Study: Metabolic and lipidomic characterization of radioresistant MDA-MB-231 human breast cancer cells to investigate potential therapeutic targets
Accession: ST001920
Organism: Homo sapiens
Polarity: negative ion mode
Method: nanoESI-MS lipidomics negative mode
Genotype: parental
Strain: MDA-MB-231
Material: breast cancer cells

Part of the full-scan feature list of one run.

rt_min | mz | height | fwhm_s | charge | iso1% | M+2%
1.60 | 805.5 | 3.6e3 | 5 | 1 | 73 | -
1.60 | 597.1 | 3.2e3 | 8 | - | - | -
1.61 | 593.6 | 5.2e3 | 2 | - | - | -
1.61 | 759.4 | 5.0e3 | 7 | - | - | -
1.61 | 609.8 | 4.9e3 | 7 | - | - | -
1.61 | 818.7 | 3.0e3 | 2 | - | - | -
1.61 | 746.6 | 2.9e3 | 7 | - | - | -
1.61 | 568.9 | 2.4e3 | 3 | - | - | -
1.61 | 626.1 | 2.3e3 | 7 | - | - | -
1.61 | 556.9 | 5.3e3 | 9 | - | - | -
1.61 | 888.6 | 4.8e3 | 4 | - | - | -
1.61 | 864.2 | 2.3e3 | 2 | - | - | -
1.61 | 1068.6 | 2.2e3 | 10 | - | - | -
1.61 | 540.2 | 3.6e3 | 9 | - | - | -
1.61 | 615.6 | 3.1e3 | 2 | - | - | -
1.61 | 1040.6 | 3.1e3 | 16 | - | - | -
1.61 | 624.2 | 2.4e3 | 5 | - | - | -
1.61 | 1037.2 | 2.3e3 | 3 | - | - | -
1.61 | 812.6 | 2.3e3 | 4 | - | - | -
1.61 | 1061.5 | 2.1e3 | 15 | - | - | -
1.61 | 886.6 | 6.1e3 | 4 | - | - | -
1.61 | 568.1 | 5.6e3 | 5 | - | - | -
1.61 | 581.2 | 3.4e3 | 3 | - | - | -
1.61 | 864.8 | 3.3e3 | 1 | 1 | 59 | -
1.61 | 833.5 | 2.9e3 | 5 | - | - | -
1.61 | 1037.3 | 2.5e3 | 11 | - | - | -
1.61 | 1035.9 | 2.1e3 | 1 | 1 | 81 | -
1.61 | 984.7 | 2.1e3 | 1 | - | - | -
1.62 | 567.4 | 4.2e3 | 5 | - | - | -
1.62 | 580.2 | 4.2e3 | 6 | - | - | -
1.62 | 613.4 | 4.0e3 | 1 | - | - | -
1.62 | 613.6 | 2.9e3 | 1 | - | - | -
1.62 | 805.7 | 2.7e3 | 1 | - | - | -
1.62 | 633.4 | 2.1e3 | 1 | - | - | -
1.62 | 774.5 | 3.0e3 | 7 | - | - | -
1.62 | 1067.6 | 2.9e3 | 12 | - | - | -
1.62 | 549.1 | 2.9e3 | 13 | - | - | -
1.62 | 618.0 | 2.8e3 | 8 | - | - | -
1.62 | 1061.2 | 2.1e3 | 3 | - | - | -
1.62 | 608.2 | 5.9e3 | 8 | - | - | -
1.62 | 592.3 | 4.3e3 | 6 | - | - | -
1.62 | 748.7 | 3.7e3 | 1 | 1 | 68 | -
1.62 | 1067.8 | 2.8e3 | 4 | - | - | -
1.62 | 744.6 | 2.4e3 | 2 | - | - | -
1.62 | 507.0 | 2.3e3 | 3 | - | - | -
1.62 | 1063.4 | 2.1e3 | 10 | - | - | -
1.62 | 864.6 | 3.9e3 | 6 | 1 | 50 | -
1.62 | 861.6 | 3.9e3 | 3 | - | - | -
1.62 | 557.9 | 3.7e3 | 6 | - | - | -
1.62 | 588.6 | 3.1e3 | 4 | - | - | -
1.62 | 750.6 | 3.0e3 | 4 | - | - | -
1.62 | 821.6 | 2.2e3 | 11 | - | - | -
1.62 | 857.6 | 2.2e3 | 3 | - | - | -
1.62 | 790.4 | 3.9e3 | 3 | - | - | -
1.62 | 510.7 | 3.8e3 | 3 | - | - | -
1.62 | 834.5 | 3.7e3 | 2 | - | - | -
1.62 | 883.6 | 2.9e3 | 6 | 1 | 63 | -
1.62 | 550.8 | 2.4e3 | 2 | - | - | -
1.63 | 538.5 | 5.5e3 | 1 | - | - | -
1.63 | 761.3 | 5.4e3 | 17 | - | - | -
1.63 | 785.2 | 5.2e3 | 3 | - | - | -
1.63 | 836.5 | 5.2e3 | 3 | 1 | 48 | -
1.63 | 533.2 | 3.7e3 | 13 | - | - | -
1.63 | 540.2 | 3.7e3 | 6 | - | - | -
1.63 | 567.7 | 3.3e3 | 2 | - | - | -
1.63 | 589.3 | 3.3e3 | 4 | - | - | -
1.63 | 1064.6 | 2.5e3 | 5 | - | - | -
1.63 | 634.4 | 2.4e3 | 4 | - | - | -
1.63 | 511.1 | 5.4e3 | 10 | - | - | -
1.63 | 557.3 | 4.3e3 | 5 | - | - | -
1.63 | 889.6 | 3.4e3 | 3 | - | - | -
1.63 | 810.4 | 3.4e3 | 3 | - | - | -
1.63 | 819.5 | 3.4e3 | 6 | - | - | -
1.63 | 1065.2 | 2.9e3 | 7 | - | - | -
1.63 | 630.8 | 2.3e3 | 3 | - | - | -
1.63 | 863.6 | 6.1e3 | 9 | - | - | -
1.63 | 747.6 | 6.0e3 | 3 | - | - | -
1.63 | 559.3 | 5.9e3 | 1 | - | - | -
1.63 | 783.7 | 3.4e3 | 4 | - | - | -
1.63 | 533.4 | 3.0e3 | 5 | - | - | -
1.63 | 1069.1 | 2.4e3 | 7 | - | - | -
1.63 | 1042.3 | 2.2e3 | 13 | - | - | -
1.63 | 773.6 | 2.2e3 | 2 | - | - | -
1.63 | 1014.6 | 2.2e3 | 13 | - | - | -
1.63 | 592.2 | 5.1e3 | 6 | 1 | 48 | -
1.63 | 718.7 | 4.6e3 | 5 | - | - | -
1.63 | 615.4 | 3.9e3 | 4 | - | - | -
1.63 | 550.2 | 3.6e3 | 9 | - | - | -
1.63 | 809.3 | 2.8e3 | 1 | - | - | -
1.63 | 745.6 | 2.3e3 | 6 | - | - | -
1.63 | 838.5 | 2.3e3 | 10 | - | - | -
1.63 | 609.6 | 5.7e3 | 7 | - | - | -
1.63 | 818.5 | 4.7e3 | 3 | - | - | -
1.63 | 552.1 | 3.8e3 | 8 | - | - | -
1.63 | 630.6 | 3.1e3 | 12 | - | - | -
1.63 | 790.7 | 3.0e3 | 2 | - | - | -
1.63 | 749.7 | 2.7e3 | 5 | - | - | -
1.63 | 832.8 | 2.5e3 | 5 | - | - | -
1.63 | 844.6 | 2.2e3 | 2 | - | - | -
1.64 | 583.1 | 5.8e3 | 9 | - | - | -
1.64 | 599.9 | 2.9e3 | 8 | - | - | -
1.64 | 633.1 | 2.6e3 | 9 | - | - | -
1.64 | 599.1 | 2.3e3 | 8 | - | - | -
1.64 | 551.1 | 3.6e3 | 9 | - | - | -
1.64 | 1040.7 | 3.1e3 | 4 | - | - | -
1.64 | 581.1 | 2.9e3 | 7 | - | - | -
1.64 | 632.6 | 2.5e3 | 3 | - | - | -
1.64 | 816.5 | 2.2e3 | 4 | - | - | -
1.64 | 835.6 | 6.2e3 | 8 | - | - | -
1.64 | 583.6 | 5.3e3 | 8 | - | - | -
1.64 | 616.0 | 5.2e3 | 9 | - | - | -
1.64 | 757.7 | 3.7e3 | 9 | - | - | -
1.64 | 834.4 | 3.7e3 | 5 | - | - | -
1.64 | 512.2 | 3.4e3 | 5 | - | - | -
1.64 | 776.6 | 3.4e3 | 6 | - | - | -
1.64 | 865.6 | 2.9e3 | 6 | - | - | -
1.64 | 569.2 | 2.8e3 | 5 | - | - | -
1.64 | 549.8 | 2.7e3 | 2 | - | - | -
1.64 | 766.5 | 2.1e3 | 6 | - | - | -
1.64 | 637.1 | 2.1e3 | 8 | - | - | -
1.64 | 718.6 | 4.6e3 | 3 | 1 | 56 | -
1.64 | 833.5 | 4.1e3 | 1 | - | - | -
1.64 | 613.0 | 3.9e3 | 8 | 1 | 59 | -
1.64 | 759.1 | 3.6e3 | 6 | - | - | -
1.64 | 750.4 | 2.8e3 | 3 | - | - | -
1.64 | 837.5 | 2.7e3 | 7 | - | - | -
1.64 | 619.0 | 2.6e3 | 8 | - | - | -
1.64 | 862.7 | 2.6e3 | 2 | - | - | -
1.64 | 1068.4 | 2.5e3 | 14 | - | - | -
1.64 | 626.3 | 2.5e3 | 5 | - | - | -
1.64 | 1089.7 | 2.2e3 | 2 | - | - | -
1.64 | 913.7 | 2.1e3 | 3 | - | - | -
1.65 | 595.1 | 5.5e3 | 8 | - | - | -
1.65 | 596.3 | 5.4e3 | 4 | 1 | 61 | -
1.65 | 612.1 | 4.5e3 | 3 | - | - | -
1.65 | 761.9 | 3.3e3 | 2 | - | - | -
1.65 | 774.5 | 3.2e3 | 6 | - | - | -
1.65 | 783.6 | 3.1e3 | 7 | - | - | -
1.65 | 830.6 | 2.3e3 | 3 | - | - | -
1.65 | 819.7 | 2.2e3 | 2 | 1 | 75 | -
1.65 | 859.7 | 2.2e3 | 1 | - | - | -
1.65 | 602.0 | 2.1e3 | 1 | - | - | -
1.65 | 748.6 | 5.9e3 | 8 | - | - | -
1.65 | 886.6 | 5.7e3 | 2 | - | - | -
1.65 | 607.2 | 4.0e3 | 1 | - | - | -
1.65 | 888.6 | 4.0e3 | 2 | - | - | -
1.65 | 534.3 | 2.8e3 | 1 | - | - | -
1.65 | 630.3 | 2.7e3 | 6 | - | - | -
1.65 | 622.0 | 2.4e3 | 6 | - | - | -
1.65 | 579.3 | 2.3e3 | 2 | - | - | -
1.65 | 589.1 | 4.1e3 | 10 | - | - | -
1.65 | 508.5 | 4.0e3 | 1 | - | - | -
1.65 | 718.3 | 2.8e3 | 1 | - | - | -
1.65 | 791.4 | 2.6e3 | 2 | - | - | -
1.65 | 722.6 | 2.5e3 | 5 | - | - | -
1.65 | 808.1 | 5.3e3 | 12 | - | - | -
1.65 | 744.6 | 2.1e3 | 3 | - | - | -
1.65 | 591.0 | 3.2e3 | 7 | - | - | -
1.65 | 578.5 | 3.1e3 | 2 | - | - | -
1.65 | 1066.1 | 2.3e3 | 2 | - | - | -
1.65 | 483.0 | 2.3e3 | 2 | - | - | -
1.65 | 624.1 | 2.2e3 | 4 | - | - | -
1.66 | 863.8 | 5.5e3 | 1 | - | - | -
1.66 | 538.4 | 4.5e3 | 1 | - | - | -
1.66 | 750.7 | 2.8e3 | 3 | - | - | -
1.66 | 580.7 | 2.5e3 | 2 | - | - | -
1.66 | 807.4 | 6.1e3 | 3 | - | - | -
1.66 | 537.9 | 5.7e3 | 9 | - | - | -
1.66 | 582.6 | 5.5e3 | 4 | - | - | -
1.66 | 809.1 | 3.2e3 | 2 | - | - | -
1.66 | 615.2 | 2.4e3 | 5 | - | - | -
1.66 | 911.6 | 2.4e3 | 4 | - | - | -
1.66 | 751.5 | 2.3e3 | 2 | - | - | -
1.66 | 582.1 | 4.1e3 | 3 | - | - | -
1.66 | 569.2 | 2.9e3 | 10 | - | - | -
1.66 | 1060.5 | 2.8e3 | 3 | - | - | -
1.66 | 836.9 | 2.7e3 | 2 | - | - | -
1.66 | 1041.7 | 2.4e3 | 10 | - | - | -
1.66 | 1062.5 | 2.3e3 | 6 | - | - | -
1.66 | 510.0 | 3.6e3 | 5 | - | - | -
1.66 | 1038.9 | 3.0e3 | 2 | - | - | -
1.66 | 641.4 | 2.4e3 | 18 | - | - | -
1.66 | 1088.5 | 2.3e3 | 7 | - | - | -
1.66 | 845.5 | 2.2e3 | 7 | - | - | -
1.66 | 640.9 | 2.1e3 | 4 | - | - | -
1.66 | 611.0 | 5.9e3 | 3 | - | - | -
1.66 | 538.2 | 5.7e3 | 4 | - | - | -
1.66 | 718.7 | 4.3e3 | 1 | - | - | -
1.66 | 523.2 | 2.2e3 | 6 | - | - | -
1.67 | 511.1 | 6.0e3 | 13 | - | - | -
1.67 | 608.7 | 5.7e3 | 1 | - | - | -
1.67 | 758.3 | 4.0e3 | 6 | - | - | -
1.67 | 861.6 | 4.0e3 | 3 | - | - | -
1.67 | 591.8 | 3.4e3 | 1 | - | - | -
1.67 | 640.0 | 3.0e3 | 6 | - | - | -
1.67 | 552.1 | 2.9e3 | 4 | - | - | -
1.67 | 790.1 | 2.7e3 | 3 | 1 | 69 | -
1.67 | 618.4 | 2.6e3 | 2 | - | - | -
1.67 | 812.4 | 2.4e3 | 4 | - | - | -
1.67 | 816.1 | 2.2e3 | 1 | - | - | -
1.67 | 590.2 | 3.9e3 | 8 | - | - | -
1.67 | 831.7 | 3.2e3 | 10 | - | - | -
1.67 | 719.6 | 3.2e3 | 1 | - | - | -
1.67 | 1014.8 | 2.8e3 | 2 | 1 | 64 | -
1.67 | 777.6 | 2.7e3 | 3 | 1 | 72 | -
1.67 | 1014.6 | 2.7e3 | 9 | 1 | 67 | -
1.67 | 550.6 | 2.7e3 | 3 | - | - | -
1.67 | 844.4 | 2.5e3 | 6 | 1 | 72 | -
1.67 | 804.7 | 2.2e3 | 3 | - | - | -
1.67 | 888.6 | 4.6e3 | 7 | - | - | -
1.67 | 576.1 | 3.4e3 | 11 | - | - | -
1.67 | 568.9 | 2.7e3 | 5 | - | - | -
1.67 | 599.1 | 2.3e3 | 9 | - | - | -
1.67 | 812.7 | 2.2e3 | 2 | - | - | -
1.67 | 816.4 | 2.2e3 | 8 | - | - | -
1.67 | 886.6 | 5.6e3 | 4 | - | - | -
1.67 | 578.1 | 5.2e3 | 4 | - | - | -
1.67 | 836.4 | 4.9e3 | 5 | 1 | 31 | -
1.67 | 790.4 | 4.4e3 | 6 | 1 | 42 | -
1.67 | 580.3 | 3.8e3 | 6 | - | - | -
1.67 | 575.8 | 3.4e3 | 3 | - | - | -
1.67 | 805.5 | 3.4e3 | 4 | - | - | -
1.67 | 632.6 | 3.1e3 | 17 | - | - | -
1.67 | 533.3 | 3.0e3 | 1 | - | - | -
1.67 | 590.7 | 2.7e3 | 4 | - | - | -
1.67 | 838.6 | 2.4e3 | 7 | - | - | -
1.67 | 721.5 | 2.3e3 | 6 | - | - | -
1.67 | 622.3 | 2.2e3 | 7 | - | - | -
1.67 | 608.2 | 5.2e3 | 4 | - | - | -
1.67 | 595.5 | 4.0e3 | 1 | - | - | -
1.67 | 593.4 | 3.2e3 | 6 | - | - | -
1.67 | 883.6 | 2.9e3 | 6 | - | - | -
1.67 | 600.4 | 2.6e3 | 5 | - | - | -
1.67 | 792.5 | 2.4e3 | 11 | - | - | -
1.67 | 621.1 | 2.1e3 | 5 | - | - | -
1.68 | 785.3 | 6.1e3 | 6 | - | - | -
1.68 | 836.6 | 3.8e3 | 6 | - | - | -
1.68 | 606.1 | 2.7e3 | 10 | - | - | -
1.68 | 777.5 | 2.7e3 | 4 | 1 | 80 | -
1.68 | 818.1 | 2.7e3 | 3 | 1 | 69 | -
1.68 | 1068.6 | 2.4e3 | 9 | 1 | 91 | -
1.68 | 616.1 | 5.1e3 | 11 | - | - | -
1.68 | 617.6 | 2.4e3 | 4 | - | - | -
1.68 | 1068.1 | 2.3e3 | 4 | - | - | -
1.68 | 612.0 | 4.9e3 | 6 | - | - | -
1.68 | 864.6 | 4.1e3 | 4 | - | - | -
1.68 | 607.1 | 3.9e3 | 1 | - | - | -
1.68 | 818.4 | 3.8e3 | 3 | - | - | -
1.68 | 833.6 | 3.7e3 | 7 | - | - | -
1.68 | 632.1 | 3.3e3 | 10 | - | - | -
1.68 | 512.3 | 2.5e3 | 6 | - | - | -
1.68 | 1063.9 | 2.2e3 | 5 | 1 | 100 | -
1.68 | 568.2 | 5.7e3 | 6 | - | - | -
1.68 | 588.0 | 4.8e3 | 10 | - | - | -
1.68 | 718.6 | 4.3e3 | 1 | - | - | -
1.68 | 592.1 | 4.1e3 | 7 | - | - | -
1.68 | 784.2 | 4.0e3 | 17 | - | - | -
1.68 | 758.2 | 3.8e3 | 3 | - | - | -
1.68 | 556.3 | 3.2e3 | 1 | - | - | -
1.68 | 551.5 | 2.2e3 | 2 | - | - | -
1.69 | 560.1 | 4.8e3 | 10 | - | - | -
1.69 | 1040.8 | 2.9e3 | 1 | - | - | -
1.69 | 1038.0 | 2.2e3 | 4 | - | - | -
1.69 | 600.0 | 2.5e3 | 4 | - | - | -
1.69 | 632.4 | 2.3e3 | 1 | - | - | -
1.69 | 612.7 | 3.6e3 | 3 | - | - | -
1.69 | 576.3 | 3.2e3 | 9 | - | - | -
1.69 | 636.3 | 2.4e3 | 5 | - | - | -
1.69 | 624.0 | 2.1e3 | 4 | - | - | -
1.69 | 595.3 | 5.4e3 | 5 | - | - | -
1.69 | 789.6 | 4.8e3 | 1 | 1 | 69 | -
1.69 | 556.9 | 4.2e3 | 4 | - | - | -
1.69 | 540.1 | 4.0e3 | 7 | - | - | -
1.69 | 533.1 | 2.9e3 | 6 | - | - | -
1.69 | 635.0 | 2.8e3 | 5 | - | - | -
1.69 | 1041.4 | 2.8e3 | 7 | - | - | -
1.69 | 630.6 | 2.5e3 | 2 | - | - | -
1.69 | 1087.5 | 2.3e3 | 1 | - | - | -
1.69 | 1012.6 | 2.2e3 | 8 | - | - | -
1.69 | 534.4 | 4.9e3 | 3 | - | - | -
1.69 | 1039.8 | 3.4e3 | 2 | - | - | -
1.69 | 810.9 | 2.6e3 | 4 | - | - | -
1.69 | 597.6 | 2.4e3 | 7 | - | - | -
1.69 | 484.1 | 2.1e3 | 4 | - | - | -
1.70 | 759.7 | 6.2e3 | 2 | - | - | -
1.70 | 761.8 | 4.0e3 | 2 | 1 | 32 | -
1.70 | 508.5 | 3.2e3 | 2 | - | - | -
1.70 | 631.1 | 3.1e3 | 3 | - | - | -
1.70 | 618.2 | 2.8e3 | 4 | - | - | -
1.70 | 1061.2 | 2.6e3 | 3 | - | - | -
1.70 | 749.6 | 2.5e3 | 3 | - | - | -
1.70 | 821.6 | 2.3e3 | 6 | - | - | -
1.70 | 638.2 | 2.2e3 | 4 | - | - | -
1.70 | 510.8 | 4.3e3 | 2 | - | - | -
1.70 | 807.1 | 4.3e3 | 2 | - | - | -
1.70 | 617.1 | 3.6e3 | 13 | - | - | -
1.70 | 589.4 | 3.2e3 | 4 | - | - | -
1.70 | 607.6 | 3.1e3 | 2 | - | - | -
1.70 | 507.1 | 2.9e3 | 10 | - | - | -
1.70 | 598.6 | 2.3e3 | 9 | - | - | -
1.70 | 570.4 | 2.3e3 | 9 | - | - | -
1.70 | 807.9 | 6.2e3 | 2 | 1 | 70 | -
1.70 | 612.4 | 4.7e3 | 12 | - | - | -
1.70 | 569.4 | 3.3e3 | 5 | - | - | -
1.70 | 1063.7 | 2.6e3 | 14 | - | - | -
1.70 | 720.6 | 2.3e3 | 6 | - | - | -
1.70 | 606.9 | 4.7e3 | 10 | - | - | -
1.70 | 539.8 | 3.2e3 | 12 | - | - | -
1.70 | 632.6 | 2.9e3 | 5 | - | - | -
1.70 | 580.5 | 2.8e3 | 2 | - | - | -
1.70 | 593.1 | 2.8e3 | 2 | - | - | -
1.70 | 626.0 | 2.5e3 | 3 | - | - | -
1.70 | 619.1 | 2.3e3 | 7 | - | - | -
1.70 | 648.2 | 2.2e3 | 7 | - | - | -
1.70 | 558.6 | 5.9e3 | 1 | - | - | -
1.70 | 764.5 | 2.6e3 | 4 | - | - | -
1.70 | 1038.2 | 2.2e3 | 3 | - | - | -
1.71 | 863.6 | 5.9e3 | 4 | - | - | -
1.71 | 790.4 | 4.4e3 | 9 | - | - | -
1.71 | 591.5 | 3.1e3 | 2 | - | - | -
1.71 | 887.2 | 2.6e3 | 1 | - | - | -
1.71 | 1066.8 | 2.5e3 | 8 | - | - | -
1.71 | 622.9 | 2.3e3 | 10 | - | - | -
1.71 | 538.2 | 5.9e3 | 6 | - | - | -
1.71 | 748.6 | 5.5e3 | 5 | - | - | -
1.71 | 718.5 | 4.3e3 | 4 | - | - | -
1.71 | 834.4 | 3.8e3 | 3 | - | - | -
1.71 | 889.6 | 3.4e3 | 6 | 1 | 49 | -
1.71 | 639.7 | 3.2e3 | 7 | - | - | -
1.71 | 837.5 | 2.8e3 | 15 | - | - | -
1.71 | 642.3 | 2.2e3 | 1 | - | - | -
1.71 | 1062.0 | 2.2e3 | 4 | 1 | 95 | -
1.71 | 583.0 | 5.7e3 | 8 | - | - | -
1.71 | 567.2 | 4.8e3 | 5 | - | - | -
1.71 | 606.6 | 3.7e3 | 5 | - | - | -
1.71 | 776.5 | 3.6e3 | 6 | - | - | -
1.71 | 1064.9 | 2.8e3 | 4 | - | - | -
1.71 | 773.8 | 2.3e3 | 4 | - | - | -
1.71 | 583.5 | 4.9e3 | 10 | - | - | -
1.71 | 589.1 | 4.2e3 | 6 | - | - | -
1.71 | 557.4 | 3.7e3 | 6 | - | - | -
1.71 | 616.5 | 2.4e3 | 1 | - | - | -
1.71 | 615.0 | 2.3e3 | 3 | - | - | -
1.71 | 621.8 | 2.2e3 | 9 | - | - | -
1.72 | 789.0 | 5.4e3 | 2 | - | - | -
1.72 | 775.6 | 3.3e3 | 3 | - | - | -
1.72 | 618.1 | 2.9e3 | 4 | - | - | -
1.72 | 749.6 | 2.8e3 | 3 | - | - | -
1.72 | 722.5 | 2.8e3 | 6 | - | - | -
1.72 | 838.4 | 2.6e3 | 3 | - | - | -
1.72 | 719.8 | 2.4e3 | 1 | - | - | -
1.72 | 622.1 | 2.1e3 | 14 | - | - | -
1.72 | 556.9 | 5.2e3 | 14 | - | - | -
1.72 | 533.1 | 3.1e3 | 5 | - | - | -
1.72 | 613.7 | 3.0e3 | 7 | - | - | -
1.72 | 1035.3 | 2.6e3 | 3 | - | - | -
1.72 | 600.0 | 2.5e3 | 4 | - | - | -
1.72 | 548.7 | 2.3e3 | 9 | - | - | -
1.72 | 791.5 | 2.3e3 | 4 | - | - | -
1.72 | 620.7 | 2.2e3 | 17 | - | - | -
1.72 | 842.4 | 2.1e3 | 6 | - | - | -
1.72 | 508.7 | 4.1e3 | 3 | - | - | -
1.72 | 1040.5 | 3.9e3 | 1 | - | - | -
1.72 | 613.9 | 3.1e3 | 10 | - | - | -
1.72 | 911.7 | 3.1e3 | 4 | 1 | 61 | -
1.72 | 1065.7 | 2.8e3 | 6 | - | - | -
1.72 | 838.6 | 2.8e3 | 5 | - | - | -
1.72 | 844.5 | 2.7e3 | 5 | 1 | 79 | -
1.72 | 620.7 | 2.3e3 | 2 | - | - | -
1.72 | 806.5 | 3.4e3 | 8 | - | - | -
1.72 | 606.3 | 3.2e3 | 4 | - | - | -
1.72 | 744.6 | 2.2e3 | 3 | - | - | -
1.72 | 1086.4 | 2.2e3 | 4 | - | - | -
1.72 | 863.6 | 5.9e3 | 4 | - | - | -
1.72 | 835.6 | 5.3e3 | 6 | - | - | -
1.72 | 578.0 | 5.1e3 | 11 | - | - | -
1.72 | 559.3 | 5.0e3 | 1 | - | - | -
1.72 | 593.5 | 4.2e3 | 2 | - | - | -
1.72 | 810.5 | 3.2e3 | 4 | - | - | -
1.72 | 552.2 | 3.2e3 | 5 | - | - | -
1.72 | 746.6 | 3.0e3 | 9 | - | - | -
1.72 | 883.6 | 2.6e3 | 8 | - | - | -
1.72 | 766.5 | 2.2e3 | 6 | - | - | -
1.73 | 774.5 | 3.0e3 | 3 | - | - | -
1.73 | 861.9 | 2.8e3 | 3 | - | - | -
1.73 | 804.7 | 2.4e3 | 1 | - | - | -
1.73 | 595.9 | 3.8e3 | 4 | - | - | -
1.73 | 593.1 | 3.0e3 | 9 | - | - | -
1.73 | 630.9 | 2.8e3 | 10 | - | - | -
1.73 | 1036.7 | 2.4e3 | 9 | - | - | -
1.73 | 1088.9 | 2.1e3 | 2 | - | - | -
1.73 | 595.2 | 5.6e3 | 4 | - | - | -
1.73 | 617.1 | 3.5e3 | 11 | - | - | -
1.73 | 761.9 | 3.1e3 | 2 | - | - | -
1.73 | 719.6 | 2.8e3 | 6 | - | - | -
1.73 | 507.3 | 2.6e3 | 3 | - | - | -
1.73 | 804.4 | 2.5e3 | 1 | - | - | -
1.73 | 789.3 | 4.9e3 | 4 | - | - | -
1.73 | 762.4 | 2.9e3 | 9 | 1 | 48 | -
1.73 | 634.9 | 2.7e3 | 13 | - | - | -
